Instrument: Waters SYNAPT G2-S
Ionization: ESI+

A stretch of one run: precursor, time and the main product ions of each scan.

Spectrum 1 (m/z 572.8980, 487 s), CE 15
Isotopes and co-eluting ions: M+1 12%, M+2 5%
116.0605 / 0.48
119.0841 / 0.40
179.0222 / 0.47
215.9017 / 0.31
224.0353 / 0.31
364.0530 / 0.42
393.1473 / 0.60
409.7960 / 1.00
410.3313 / 0.79
425.9318 / 0.42
440.8776 / 0.42
447.7550 / 0.58
497.1496 / 0.46
566.1982 / 0.38

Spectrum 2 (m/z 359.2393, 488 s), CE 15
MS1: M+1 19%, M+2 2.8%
106.9693 / 0.02
128.0350 / 0.01
140.0753 / 0.01
161.8256 / 0.02
167.8532 / 0.01
173.1660 / 0.01
192.0941 / 0.01
217.9178 / 0.02
243.1599 / 0.01
274.7253 / 0.01
324.7076 / 0.01
342.3603 / 0.02
344.0650 / 0.01
359.2404 / 1.00

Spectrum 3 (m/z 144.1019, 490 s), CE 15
107.0604 / 0.41
144.1021 / 1.00

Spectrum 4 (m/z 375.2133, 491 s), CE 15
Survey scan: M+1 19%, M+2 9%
158.8689 / 0.50
198.0202 / 0.53
234.8311 / 0.63
239.1445 / 1.00
254.8280 / 0.73
293.1361 / 0.53
303.1618 / 0.90
317.1225 / 0.60
333.0629 / 0.73
345.3225 / 0.87
364.1584 / 0.80
369.8598 / 0.77

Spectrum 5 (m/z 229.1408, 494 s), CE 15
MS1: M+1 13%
142.0852 / 0.81
144.0807 / 0.50
145.0112 / 0.30
151.0397 / 0.31
157.9325 / 0.43
189.1116 / 0.52
217.1507 / 0.48
229.1407 / 1.00

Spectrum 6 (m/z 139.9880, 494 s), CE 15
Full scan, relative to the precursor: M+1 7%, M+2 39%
100.9584 / 0.47
103.0541 / 1.00

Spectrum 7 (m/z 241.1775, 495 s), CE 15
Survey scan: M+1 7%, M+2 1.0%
152.0585 / 0.35
158.0730 / 0.91
161.0099 / 0.51
161.0570 / 0.67
161.1707 / 0.49
162.8309 / 1.00
170.1116 / 0.44
180.0766 / 0.49
215.0816 / 0.73

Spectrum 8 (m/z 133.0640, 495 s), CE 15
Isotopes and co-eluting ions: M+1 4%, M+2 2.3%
126.9567 / 1.00

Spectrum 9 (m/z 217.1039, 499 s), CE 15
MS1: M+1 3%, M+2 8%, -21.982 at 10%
114.9571 / 0.44
131.0883 / 0.42
135.9265 / 0.47
136.9282 / 0.44
143.0152 / 0.78
159.0841 / 0.44
162.0655 / 0.58
175.0989 / 1.00
177.0890 / 0.53
217.1055 / 0.50

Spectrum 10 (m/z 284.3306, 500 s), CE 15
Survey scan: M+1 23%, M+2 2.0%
105.9139 / 0.06
142.0789 / 0.11
151.1602 / 0.09
160.8646 / 0.10
174.8583 / 0.07
180.9269 / 0.08
183.2252 / 0.06
203.2425 / 0.09
218.9320 / 0.06
246.0336 / 0.08
255.0874 / 0.08
259.9568 / 0.06
268.2502 / 0.07
284.3302 / 1.00

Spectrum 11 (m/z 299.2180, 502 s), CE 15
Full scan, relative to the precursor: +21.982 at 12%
131.0398 / 0.38
137.0593 / 0.36
144.0904 / 0.64
155.8702 / 0.34
156.0831 / 0.46
181.0857 / 0.34
186.9090 / 0.46
189.0895 / 0.72
217.8883 / 0.30
255.1692 / 0.48
268.0833 / 1.00
299.2170 / 0.42

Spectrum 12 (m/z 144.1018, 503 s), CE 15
131.0608 / 0.38
144.1031 / 1.00

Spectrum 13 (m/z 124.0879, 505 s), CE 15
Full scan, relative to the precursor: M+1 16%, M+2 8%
124.0882 / 1.00

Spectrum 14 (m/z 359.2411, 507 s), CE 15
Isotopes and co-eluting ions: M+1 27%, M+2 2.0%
316.1537 / 0.19
325.1689 / 0.11
357.2952 / 0.10
359.2434 / 1.00

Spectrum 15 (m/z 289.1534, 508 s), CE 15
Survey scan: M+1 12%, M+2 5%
117.9589 / 0.49
123.9346 / 1.00
132.8965 / 0.95
136.0703 / 0.63
191.0026 / 0.71
195.1429 / 0.76
210.8639 / 0.46
214.1633 / 0.83
226.1534 / 0.56
238.2237 / 0.58
239.7652 / 0.56
241.2022 / 0.81
266.9415 / 0.47
285.7547 / 0.44

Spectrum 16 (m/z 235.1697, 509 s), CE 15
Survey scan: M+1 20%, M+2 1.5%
115.0926 / 1.00
119.0859 / 0.78
128.8258 / 0.39
145.0848 / 0.90
159.1015 / 0.49
171.1186 / 0.56
179.1053 / 0.41
180.1110 / 0.54
181.1105 / 0.46
189.1266 / 0.63
194.9785 / 0.46

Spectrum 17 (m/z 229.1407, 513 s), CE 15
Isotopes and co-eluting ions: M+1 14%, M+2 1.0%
118.0668 / 0.22
123.8366 / 0.18
124.0891 / 0.25
151.0396 / 0.42
184.0840 / 0.24
190.1105 / 0.31
192.0943 / 0.18
207.0376 / 0.34
229.1377 / 0.61
229.1432 / 1.00

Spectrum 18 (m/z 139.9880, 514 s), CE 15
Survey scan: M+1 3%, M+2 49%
136.2052 / 1.00
136.6839 / 0.83

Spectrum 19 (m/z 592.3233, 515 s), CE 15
105.0675 / 0.08
188.0328 / 0.06
211.0283 / 0.12
233.0464 / 0.06
266.9982 / 0.09
286.9362 / 0.14
361.1800 / 0.07
405.2223 / 0.07
458.6848 / 0.11
477.2585 / 0.07
509.2805 / 0.13
539.8108 / 0.09
587.3181 / 0.14
592.3270 / 1.00

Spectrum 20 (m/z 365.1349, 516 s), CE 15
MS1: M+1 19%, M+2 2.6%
212.2158 / 0.11
219.7852 / 0.09
231.0004 / 0.11
238.1399 / 0.10
250.0068 / 0.10
251.0175 / 0.09
257.2503 / 0.08
261.1439 / 0.08
282.0878 / 0.11
287.0782 / 0.08
311.2197 / 0.09
325.2035 / 0.10
331.9894 / 0.09
365.1335 / 1.00

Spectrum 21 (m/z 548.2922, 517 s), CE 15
245.1040 / 0.06
312.0164 / 0.11
315.7038 / 0.08
365.3144 / 0.08
365.3688 / 0.08
400.3159 / 0.08
442.4955 / 0.09
453.9489 / 0.08
454.0547 / 0.07
463.2494 / 0.06
519.6908 / 0.06
530.6437 / 0.07
536.5679 / 0.16
548.2944 / 1.00

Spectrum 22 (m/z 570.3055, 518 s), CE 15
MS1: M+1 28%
187.0945 / 0.50
268.1959 / 0.39
293.1517 / 0.42
309.0945 / 0.55
320.8258 / 0.45
342.1777 / 0.42
383.1726 / 0.61
414.6811 / 0.82
440.7070 / 0.58
470.6592 / 0.63
480.4463 / 1.00
550.2704 / 0.63
551.9952 / 0.39
554.7242 / 0.87

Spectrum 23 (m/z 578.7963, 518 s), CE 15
239.8576 / 0.28
272.1587 / 1.00
287.2198 / 0.28
294.7901 / 0.36
333.0530 / 0.45
385.1695 / 0.28
386.9123 / 0.34
401.9556 / 0.26
437.7527 / 0.70
477.9367 / 0.79
526.2076 / 0.47
538.0636 / 0.40
539.6732 / 0.28
560.8420 / 0.64

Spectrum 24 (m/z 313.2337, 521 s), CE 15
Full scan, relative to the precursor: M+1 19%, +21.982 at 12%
109.0472 / 0.06
109.0518 / 0.09
119.0875 / 0.06
122.9719 / 0.10
147.9680 / 0.10
149.0225 / 0.59
150.9686 / 0.16
168.9789 / 0.07
169.0500 / 0.06
170.0557 / 0.09
178.9620 / 0.24
184.0067 / 0.06
196.9702 / 0.08
313.2333 / 1.00

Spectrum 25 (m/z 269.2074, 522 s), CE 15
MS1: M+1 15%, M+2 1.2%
141.1160 / 1.00
167.1420 / 0.90
175.9647 / 1.00
176.0280 / 0.63
177.0611 / 0.57
185.0399 / 0.47
191.1435 / 0.60
195.1104 / 0.47
227.1401 / 0.87
252.9948 / 0.53

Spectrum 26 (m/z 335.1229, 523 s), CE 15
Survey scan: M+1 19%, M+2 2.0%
156.9314 / 0.38
175.0122 / 0.48
181.1020 / 0.85
221.1192 / 0.50
228.8947 / 0.45
237.8216 / 0.48
238.0977 / 0.85
252.9972 / 0.52
318.1329 / 0.55
335.1261 / 1.00

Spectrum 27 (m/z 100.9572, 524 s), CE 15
101.2354 / 1.00

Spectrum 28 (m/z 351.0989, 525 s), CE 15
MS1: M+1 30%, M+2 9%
124.1054 / 1.00
129.0656 / 0.69
146.0667 / 0.36
162.0557 / 0.60
186.0576 / 0.35
190.7969 / 0.31
210.8775 / 0.31
254.2480 / 0.40
290.8950 / 0.91
308.1474 / 0.36
311.1358 / 0.35
329.6686 / 0.38
333.3096 / 0.76
339.0029 / 0.65

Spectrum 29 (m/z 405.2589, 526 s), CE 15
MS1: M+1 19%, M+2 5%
105.0696 / 0.37
135.1416 / 1.00
172.0253 / 0.34
201.0452 / 0.41
216.0663 / 0.63
217.7949 / 0.73
280.7725 / 0.37
323.1577 / 0.39

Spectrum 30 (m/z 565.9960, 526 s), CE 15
184.0248 / 0.31
187.0288 / 0.40
284.1638 / 0.25
317.2883 / 0.30
329.8136 / 0.25
337.9061 / 0.23
376.1313 / 0.34
386.1829 / 0.26
428.6906 / 0.39
432.8918 / 0.19
451.2308 / 0.17
462.7054 / 0.16
509.8428 / 0.32
566.0021 / 1.00

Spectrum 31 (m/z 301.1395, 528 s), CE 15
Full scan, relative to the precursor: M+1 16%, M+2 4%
121.0876 / 0.43
133.1007 / 0.36
133.8767 / 0.36
133.9628 / 0.35
171.1816 / 0.36
171.8061 / 0.55
187.9320 / 0.38
196.7933 / 0.81
219.0752 / 0.46
232.2109 / 0.48
240.2659 / 0.74
253.1579 / 0.68
265.2751 / 1.00
286.8488 / 0.41

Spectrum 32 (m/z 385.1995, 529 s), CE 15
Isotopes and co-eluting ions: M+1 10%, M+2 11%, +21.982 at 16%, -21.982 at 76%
108.9241 / 0.58
139.9812 / 0.46
160.1120 / 0.42
184.8916 / 0.33
185.0373 / 0.37
204.1468 / 1.00
213.0767 / 0.45
214.0985 / 0.43
214.2367 / 0.50
228.0340 / 0.35
274.1263 / 0.32
296.3308 / 0.95
298.8304 / 0.32
300.2036 / 0.93

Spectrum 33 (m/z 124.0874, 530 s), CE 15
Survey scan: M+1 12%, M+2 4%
124.0841 / 1.00

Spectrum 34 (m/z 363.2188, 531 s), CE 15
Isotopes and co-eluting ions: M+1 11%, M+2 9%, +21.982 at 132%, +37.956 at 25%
137.0469 / 0.66
204.9987 / 1.00
217.8466 / 0.81
308.8883 / 0.88

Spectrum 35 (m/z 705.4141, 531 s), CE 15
217.1183 / 0.59
311.0794 / 0.34
355.1548 / 0.59
497.2504 / 0.34
531.5652 / 0.43
535.9628 / 0.59
556.4974 / 1.00
575.7145 / 0.52
618.3601 / 0.41
642.3428 / 0.55
644.1252 / 0.41
670.8870 / 0.52

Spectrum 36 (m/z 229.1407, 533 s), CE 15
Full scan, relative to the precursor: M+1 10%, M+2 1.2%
117.1074 / 0.20
119.0865 / 0.32
123.0471 / 0.39
148.0836 / 0.23
151.0399 / 1.00
198.1015 / 0.21
229.1418 / 0.95

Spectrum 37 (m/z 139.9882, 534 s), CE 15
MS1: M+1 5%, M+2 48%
124.4012 / 1.00

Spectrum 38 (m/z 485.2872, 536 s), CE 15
192.1175 / 0.37
222.0126 / 0.39
228.9525 / 0.40
253.9382 / 0.73
313.7104 / 0.73
353.8711 / 0.43
367.9724 / 0.37
405.0345 / 0.83
426.9692 / 0.44
455.8200 / 0.52
460.5327 / 0.49
475.5515 / 0.37
482.9686 / 0.68
485.2910 / 1.00

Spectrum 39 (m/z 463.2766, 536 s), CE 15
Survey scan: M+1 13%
172.0641 / 0.11
192.8869 / 0.13
234.0631 / 0.11
246.0802 / 0.10
273.1322 / 0.10
297.0952 / 0.11
377.0390 / 0.12
385.3084 / 0.10
397.3792 / 0.11
410.4248 / 0.13
438.9886 / 0.13
445.2762 / 0.10
459.4656 / 0.37
463.2766 / 1.00

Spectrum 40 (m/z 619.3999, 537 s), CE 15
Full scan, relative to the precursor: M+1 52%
177.0363 / 0.09
271.3333 / 0.06
300.8219 / 0.07
345.8181 / 0.06
421.0607 / 0.08
442.8016 / 0.05
498.9913 / 0.05
512.5904 / 0.05
519.3300 / 0.05
528.7178 / 0.05
545.4169 / 0.12
552.7137 / 0.06
573.2708 / 0.14
619.3990 / 1.00

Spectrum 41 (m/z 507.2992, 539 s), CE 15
133.0798 / 1.00
139.0828 / 0.47
172.9400 / 0.45
209.8286 / 0.79
228.2681 / 0.55
243.1239 / 0.55
255.2285 / 0.55
256.9631 / 0.45
367.1515 / 0.42
385.1798 / 0.47
408.0598 / 0.38
409.2705 / 0.42
433.2090 / 0.47
488.7379 / 0.43

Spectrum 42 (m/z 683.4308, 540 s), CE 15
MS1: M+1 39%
133.8998 / 0.02
187.1780 / 0.02
243.1177 / 0.02
297.8170 / 0.02
373.8163 / 0.02
419.2244 / 0.02
495.7029 / 0.02
514.0276 / 0.02
534.7314 / 0.02
554.0031 / 0.02
570.6505 / 0.01
597.3234 / 0.03
604.0210 / 0.02
683.4301 / 1.00

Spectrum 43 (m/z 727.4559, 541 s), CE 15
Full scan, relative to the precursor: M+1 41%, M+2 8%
147.8407 / 0.25
268.3034 / 0.17
442.1873 / 0.13
463.6785 / 0.14
498.9475 / 0.17
530.8737 / 0.22
537.0584 / 0.19
542.9721 / 0.17
579.2150 / 0.12
593.1857 / 0.17
638.3552 / 0.13
698.4088 / 0.15
720.5287 / 0.23
727.4526 / 1.00

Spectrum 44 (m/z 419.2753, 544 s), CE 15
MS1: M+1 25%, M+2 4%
171.0622 / 0.01
175.0677 / 0.01
185.8748 / 0.02
215.9131 / 0.02
277.2942 / 0.01
336.7582 / 0.02
342.9144 / 0.02
347.1803 / 0.02
354.8010 / 0.01
357.2320 / 0.02
380.3670 / 0.02
393.0523 / 0.02
395.9341 / 0.01
419.2749 / 1.00

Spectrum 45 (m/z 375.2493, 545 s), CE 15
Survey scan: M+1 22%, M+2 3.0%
128.9533 / 0.03
130.8872 / 0.04
133.9429 / 0.04
159.0093 / 0.03
173.0806 / 0.05
180.0535 / 0.04
236.8233 / 0.04
250.1183 / 0.05
250.8127 / 0.08
258.7778 / 0.05
267.2736 / 0.06
290.0374 / 0.04
329.1892 / 0.04
375.2483 / 1.00

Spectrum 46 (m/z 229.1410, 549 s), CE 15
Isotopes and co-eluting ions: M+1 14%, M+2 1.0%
120.0832 / 0.05
128.0598 / 0.08
129.0540 / 0.07
146.0736 / 0.06
151.0102 / 0.05
154.9382 / 0.09
162.0622 / 0.06
162.1015 / 0.06
162.8542 / 0.05
185.0938 / 0.08
190.1288 / 0.06
202.1606 / 0.11
218.1356 / 0.05
229.1425 / 1.00

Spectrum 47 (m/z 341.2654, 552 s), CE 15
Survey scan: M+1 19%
111.9895 / 0.07
154.0647 / 0.10
194.0087 / 0.07
216.8383 / 0.09
219.2038 / 0.07
240.2297 / 0.23
242.2368 / 0.18
249.9058 / 0.09
287.2169 / 0.09
297.1715 / 0.11
309.1660 / 0.08
333.3048 / 0.08
338.7063 / 0.10
341.2651 / 1.00

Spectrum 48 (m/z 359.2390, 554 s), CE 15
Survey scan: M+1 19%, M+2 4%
100.8655 / 0.34
132.0605 / 0.49
140.9186 / 0.46
162.0916 / 0.31
251.1281 / 0.38
270.0695 / 0.48
279.8441 / 0.33
299.1763 / 0.33
303.1311 / 0.44
359.2427 / 1.00

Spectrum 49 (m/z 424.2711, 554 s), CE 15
133.0858 / 0.42
234.7694 / 0.72
239.1499 / 0.67
244.0208 / 0.56
252.9884 / 0.44
257.0053 / 0.56
279.0995 / 0.67
289.9822 / 0.67
300.8889 / 0.61
314.1967 / 0.69
324.3260 / 0.61
380.7356 / 0.67
385.0050 / 1.00
385.1784 / 0.42

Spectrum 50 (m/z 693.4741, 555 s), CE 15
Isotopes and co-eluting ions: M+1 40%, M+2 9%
247.2044 / 0.02
270.7248 / 0.02
291.7006 / 0.02
295.8806 / 0.02
303.0792 / 0.02
310.8336 / 0.02
424.4148 / 0.02
439.3510 / 0.02
444.0789 / 0.03
474.5190 / 0.02
563.3321 / 0.02
595.8710 / 0.02
680.9788 / 0.03
693.4719 / 1.00

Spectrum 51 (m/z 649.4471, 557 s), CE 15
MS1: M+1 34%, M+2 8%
101.8687 / 0.05
172.0499 / 0.03
253.9522 / 0.04
275.1067 / 0.04
342.0301 / 0.05
363.3603 / 0.04
424.8866 / 0.04
461.8286 / 0.05
465.3595 / 0.08
493.2017 / 0.05
510.6202 / 0.04
613.7496 / 0.06
627.5870 / 0.05
649.4480 / 1.00

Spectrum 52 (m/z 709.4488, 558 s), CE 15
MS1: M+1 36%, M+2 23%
308.0827 / 1.00
345.7980 / 0.76
347.1943 / 0.79
351.0810 / 0.76
385.1742 / 0.82
402.8046 / 0.47
420.9606 / 0.62
434.8315 / 0.85
465.1638 / 0.76
510.3267 / 0.68
581.3716 / 0.53
624.9634 / 0.94
635.8792 / 0.76
709.4431 / 0.65

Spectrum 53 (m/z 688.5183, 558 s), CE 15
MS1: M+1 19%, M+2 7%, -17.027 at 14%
216.1019 / 0.63
223.2149 / 0.58
348.0285 / 0.68
352.0398 / 0.61
448.8131 / 0.50
461.3311 / 0.55
503.7354 / 0.37
556.6350 / 0.45
632.3166 / 0.66
645.4631 / 0.37
647.2208 / 0.66
651.7299 / 1.00
655.6241 / 0.68

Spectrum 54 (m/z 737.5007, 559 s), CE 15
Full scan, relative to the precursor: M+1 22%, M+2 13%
211.1001 / 0.73
323.7634 / 0.44
353.2135 / 0.42
404.8954 / 0.60
429.8737 / 0.62
466.3173 / 0.42
484.8626 / 0.77
503.1054 / 0.37
504.6678 / 0.33
557.0746 / 0.52
621.0851 / 0.40
621.1433 / 0.37
622.1649 / 0.54
737.4925 / 1.00

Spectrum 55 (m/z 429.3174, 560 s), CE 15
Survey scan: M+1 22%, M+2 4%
429.3174 / 1.00

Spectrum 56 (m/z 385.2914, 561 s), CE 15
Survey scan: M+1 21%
385.2698 / 0.01
385.2914 / 1.00

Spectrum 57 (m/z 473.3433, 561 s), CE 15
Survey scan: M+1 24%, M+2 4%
184.8906 / 0.08
200.8627 / 0.09
216.8321 / 0.07
279.7497 / 0.07
285.1823 / 0.06
309.2499 / 0.07
312.2948 / 0.05
362.9599 / 0.07
387.1855 / 0.05
410.0347 / 0.05
417.6549 / 0.09
436.8743 / 0.05
445.1936 / 0.09
473.3424 / 1.00

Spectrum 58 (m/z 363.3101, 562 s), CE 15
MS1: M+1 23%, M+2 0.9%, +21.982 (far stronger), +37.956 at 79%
193.9574 / 0.21
196.8680 / 1.00
226.8966 / 0.37
253.1071 / 0.21
347.1356 / 0.32
363.3076 / 0.21

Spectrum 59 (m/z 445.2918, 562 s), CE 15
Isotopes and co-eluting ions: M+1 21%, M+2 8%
191.0603 / 0.29
253.0441 / 0.42
280.7852 / 0.31
302.8047 / 0.32
321.0645 / 0.49
345.2821 / 0.48
345.3795 / 0.60
346.2664 / 1.00
349.0246 / 0.35
350.6604 / 0.29
356.9031 / 0.69
357.7090 / 0.51
413.1062 / 0.29
413.7180 / 0.49

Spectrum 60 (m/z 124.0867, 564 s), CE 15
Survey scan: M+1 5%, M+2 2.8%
107.0619 / 1.00
114.7878 / 0.27
124.0899 / 0.39
